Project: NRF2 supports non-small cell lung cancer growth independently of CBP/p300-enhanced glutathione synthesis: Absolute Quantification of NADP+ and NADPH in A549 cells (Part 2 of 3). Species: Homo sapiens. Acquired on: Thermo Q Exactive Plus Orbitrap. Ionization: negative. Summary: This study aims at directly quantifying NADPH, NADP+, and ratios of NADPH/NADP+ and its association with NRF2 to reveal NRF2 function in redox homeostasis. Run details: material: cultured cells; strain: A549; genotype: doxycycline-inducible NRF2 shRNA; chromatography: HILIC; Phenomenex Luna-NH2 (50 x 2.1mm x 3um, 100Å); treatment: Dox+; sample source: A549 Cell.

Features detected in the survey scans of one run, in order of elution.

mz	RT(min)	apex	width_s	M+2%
247.976	3.03	9.7e4	3	-
289.986	3.03	8.9e4	3	-
172.952	3.03	8.2e4	11	-
411.981	3.03	6.4e4	3	-
142.021	3.04	1.8e6	4	-
94.981	3.04	1.1e6	4	-
115.004	3.04	6.7e5	9	-
76.970	3.04	3.3e5	5	-
192.018	3.04	1.9e5	3	-
243.062	3.04	9.0e4	2	-
231.062	3.04	3.1e5	3	-
613.141	3.04	2.9e5	3	-
261.073	3.04	2.3e5	3	-
117.020	3.05	7.1e5	4	-
294.889	3.05	6.3e4	18	-
88.041	3.05	5.4e5	2	-
71.014	3.05	4.4e5	4	-
205.072	3.05	6.1e4	7	-
130.051	3.06	1.7e6	2	-
128.036	3.06	8.8e4	4	-
218.067	3.06	8.3e5	3	-
141.012	3.06	3.1e5	12	-
156.991	3.07	8.4e5	15	-
114.020	3.07	3.9e5	3	-
175.038	3.07	2.9e5	3	-
256.044	3.07	2.6e5	3	-
175.025	3.07	7.1e4	3	-
117.020	3.07	1.2e6	2	-
88.041	3.07	7.7e5	2	-
272.009	3.07	3.8e5	3	-
84.951	3.07	3.4e5	1	-
65.015	3.07	3.3e5	9	-
156.031	3.07	2.2e5	3	-
278.026	3.07	1.4e5	3	-
196.023	3.07	1.2e5	3	-
354.012	3.07	1.0e5	3	-
425.984	3.07	8.8e4	3	-
83.025	3.08	2.9e5	22	-
644.028	3.08	6.4e4	3	-
147.030	3.08	1.6e6	2	-
94.981	3.09	1.1e6	3	-
82.954	3.09	1.0e6	2	-
628.057	3.09	9.3e5	3	5
300.049	3.09	5.9e5	3	-
302.534	3.09	3.0e5	3	-
351.518	3.09	2.3e5	3	-
173.046	3.09	1.3e5	6	-
710.061	3.09	1.2e5	3	-
187.061	3.09	1.0e5	7	-
258.922	3.09	9.0e4	11	-
204.051	3.09	8.3e4	3	-
203.056	3.09	7.8e4	3	-
201.077	3.09	6.5e4	7	-
89.025	3.10	8.2e5	3	-
131.035	3.10	7.5e5	5	-
145.051	3.10	3.6e5	9	-
167.002	3.10	2.5e5	4	-
67.344	3.10	2.2e5	2	-
177.040	3.10	1.3e5	13	-
171.042	3.10	1.3e5	2	-
704.043	3.10	1.2e5	3	-
189.077	3.10	8.5e4	6	-
726.025	3.10	7.5e4	3	-
227.093	3.10	6.2e4	4	-
175.061	3.10	3.1e5	13	-
99.046	3.10	2.0e5	3	-
100.041	3.10	1.4e5	3	-
173.082	3.10	9.7e4	6	-
61.021	3.10	8.5e4	2	-
191.056	3.10	8.4e4	7	-
160.025	3.10	6.7e4	2	-
155.002	3.11	3.0e5	6	-
163.025	3.11	7.1e4	8	-
131.035	3.11	8.0e5	1	5
159.066	3.11	2.7e5	4	-
172.096	3.11	6.7e4	3	-
94.981	3.12	1.0e6	2	-
156.057	3.12	1.0e6	20	-
247.040	3.12	1.7e5	4	-
72.993	3.12	8.3e5	2	-
62.786	3.12	7.1e4	2	-
60.020	3.12	6.7e4	4	-
73.030	3.13	1.2e6	6	-
230.982	3.13	3.1e5	3	-
215.018	3.13	3.1e5	3	-
384.957	3.13	2.2e5	3	-
236.988	3.13	1.9e5	3	-
663.017	3.13	1.6e5	3	-
312.986	3.13	1.2e5	3	-
241.012	3.13	1.2e5	3	-
306.980	3.13	1.2e5	3	-
669.034	3.13	1.1e5	3	-
236.999	3.13	8.4e4	3	-
333.092	3.13	7.2e4	3	-
235.992	3.13	6.3e4	3	-
96.960	3.14	1.4e6	3	-
72.993	3.14	9.5e5	2	-
587.031	3.14	8.1e5	3	6
275.089	3.14	1.2e5	3	-
99.009	3.14	1.2e5	4	-
535.038	3.14	1.1e5	3	-
154.997	3.14	9.6e4	3	-
609.013	3.14	6.5e4	3	-
145.014	3.14	9.8e5	2	-
289.102	3.14	7.4e4	3	-
175.036	3.15	3.0e5	3	-
141.013	3.15	2.9e5	3	-
132.031	3.15	1.4e5	3	-
87.045	3.15	3.4e5	2	-
338.067	3.15	2.3e5	3	-
172.080	3.15	6.6e4	1	-
141.012	3.16	3.5e5	16	-
187.098	3.16	1.9e5	7	-
85.030	3.16	8.9e5	1	-
132.983	3.16	3.8e5	3	-
146.028	3.16	9.2e4	2	-
94.981	3.17	1.0e6	3	-
190.018	3.17	9.7e5	2	5
68.051	3.17	4.0e5	3	-
300.049	3.17	9.4e4	3	-
273.038	3.17	9.3e4	3	-
229.012	3.17	6.4e4	4	-
363.984	3.17	6.4e4	2	-
287.986	3.17	6.3e4	3	-
259.022	3.18	1.1e6	3	-
307.112	3.18	7.7e5	3	-
171.007	3.18	2.4e5	2	-
130.023	3.18	1.4e5	11	-
157.051	3.18	1.4e5	12	-
341.026	3.18	1.0e5	3	-
171.030	3.18	6.9e4	9	-
212.000	3.18	6.5e4	3	-
99.046	3.18	2.5e5	3	-
229.135	3.18	2.4e5	3	-
103.004	3.18	1.4e5	4	-
351.102	3.18	1.3e5	3	-
87.045	3.19	1.0e6	2	-
274.130	3.19	2.2e5	3	-
172.026	3.19	1.3e5	3	-
61.021	3.19	7.0e4	3	-
166.997	3.19	6.8e4	4	-
85.030	3.20	9.4e5	6	-
73.030	3.20	5.9e5	3	-
212.130	3.20	8.4e4	3	-
154.941	3.21	1.1e5	6	-
176.047	3.21	1.1e5	13	-
176.043	3.21	9.2e4	13	-
184.002	3.21	9.0e4	2	-
157.014	3.21	7.1e4	8	-
76.970	3.21	3.2e5	3	-
309.171	3.21	8.9e4	9	-
143.035	3.22	1.6e5	11	-
197.007	3.22	1.0e5	3	-
172.951	3.22	7.3e4	4	-
94.981	3.23	1.1e6	3	-
98.956	3.23	2.3e5	3	-
254.950	3.23	1.8e5	3	-
276.931	3.23	1.9e5	6	-
178.963	3.23	1.7e5	3	-
194.928	3.23	1.5e5	3	-
79.958	3.23	1.2e5	4	-
118.942	3.23	1.2e5	4	-
200.946	3.23	1.1e5	3	-
214.914	3.23	9.8e4	12	-
152.918	3.23	8.9e4	4	-
132.982	3.24	3.9e5	2	-
76.970	3.24	3.6e5	3	-
324.043	3.24	7.4e4	3	-
175.043	3.25	1.5e6	5	-
611.146	3.25	1.0e6	3	10
73.030	3.25	5.3e5	2	-
83.025	3.25	2.4e5	5	-
633.128	3.25	1.8e5	3	-
316.060	3.25	6.2e4	2	-
142.021	3.25	1.8e6	11	-
155.947	3.25	1.7e6	9	-
173.958	3.25	1.2e6	13	-
305.069	3.25	1.1e6	3	-
174.955	3.25	7.9e5	13	-
272.089	3.25	1.8e5	3	-
253.021	3.25	8.2e4	12	-
306.067	3.25	7.7e4	3	-
94.981	3.26	1.1e6	4	-
171.067	3.26	1.5e5	10	-
304.061	3.26	7.4e4	4	-
84.951	3.26	3.7e5	8	-
65.015	3.27	2.0e5	7	-
174.962	3.27	1.7e5	13	-
323.029	3.27	1.0e5	3	-
132.982	3.28	3.8e5	2	-
121.030	3.29	4.1e5	6	-
234.976	3.29	2.0e5	14	-
263.013	3.29	9.9e4	20	-
233.924	3.29	5.5e5	13	-
292.892	3.29	5.2e5	13	-
73.030	3.29	4.8e5	12	-
292.946	3.29	4.2e5	13	-
234.922	3.29	3.8e5	13	-
218.963	3.29	3.8e5	13	-
310.902	3.29	2.8e5	13	16
